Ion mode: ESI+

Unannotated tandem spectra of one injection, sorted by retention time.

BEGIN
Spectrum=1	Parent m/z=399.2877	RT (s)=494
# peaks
84.044 ... 670
92.050 ... 464
137.069 ... 713
184.074 ... 999
207.075 ... 313
236.085 ... 551
256.089 ... 378
264.099 ... 697
266.112 ... 599
269.110 ... 723
END

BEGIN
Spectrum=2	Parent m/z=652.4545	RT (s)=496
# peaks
89.060 ... 508
110.073 ... 289
120.083 ... 578
224.126 ... 324
237.127 ... 377
294.678 ... 412
337.151 ... 307
408.459 ... 298
423.833 ... 315
635.387 ... 999
END

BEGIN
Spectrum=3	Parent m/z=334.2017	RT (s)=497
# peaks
95.049 ... 158
118.066 ... 509
119.072 ... 203
130.067 ... 187
146.056 ... 280
147.067 ... 322
188.108 ... 999
188.131 ... 145
189.105 ... 380
189.114 ... 222
END

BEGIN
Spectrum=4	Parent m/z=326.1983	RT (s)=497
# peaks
105.033 ... 434
105.068 ... 467
115.067 ... 287
178.073 ... 368
185.128 ... 319
221.095 ... 426
237.095 ... 368
249.091 ... 999
265.083 ... 360
267.101 ... 950
END

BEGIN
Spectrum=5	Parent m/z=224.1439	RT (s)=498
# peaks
79.056 ... 74
89.037 ... 55
91.053 ... 365
92.060 ... 62
93.071 ... 566
120.059 ... 62
121.064 ... 320
163.040 ... 70
165.056 ... 999
224.141 ... 157
END

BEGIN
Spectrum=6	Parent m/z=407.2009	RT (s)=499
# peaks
141.059 ... 198
206.098 ... 136
206.114 ... 134
216.080 ... 132
232.097 ... 160
233.106 ... 344
234.090 ... 174
261.103 ... 999
261.124 ... 143
262.106 ... 238
END

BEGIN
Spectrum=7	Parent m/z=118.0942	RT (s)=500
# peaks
105.038 ... 999
111.967 ... 419
END

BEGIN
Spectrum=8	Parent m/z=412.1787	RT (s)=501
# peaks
165.067 ... 357
193.089 ... 621
194.096 ... 848
220.077 ... 999
221.089 ... 422
222.093 ... 955
265.100 ... 498
266.081 ... 608
267.092 ... 371
283.102 ... 446
END

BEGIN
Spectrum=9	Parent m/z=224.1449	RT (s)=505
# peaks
91.055 ... 399
93.069 ... 386
94.073 ... 166
102.049 ... 99
103.053 ... 84
119.048 ... 93
121.063 ... 291
165.055 ... 999
165.092 ... 84
166.056 ... 103
END

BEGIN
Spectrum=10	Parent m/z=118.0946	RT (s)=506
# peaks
76.931 ... 999
106.941 ... 699
113.960 ... 832
115.057 ... 699
115.125 ... 266
END

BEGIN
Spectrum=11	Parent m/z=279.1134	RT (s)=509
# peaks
125.096 ... 145
133.021 ... 129
149.022 ... 999
150.029 ... 251
154.964 ... 145
176.984 ... 515
178.997 ... 327
201.052 ... 155
219.052 ... 525
227.127 ... 340
END

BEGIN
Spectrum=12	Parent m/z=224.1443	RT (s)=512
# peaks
90.046 ... 86
91.053 ... 548
93.071 ... 536
108.068 ... 59
121.065 ... 497
122.069 ... 152
162.075 ... 66
165.055 ... 999
165.096 ... 70
222.107 ... 72
END
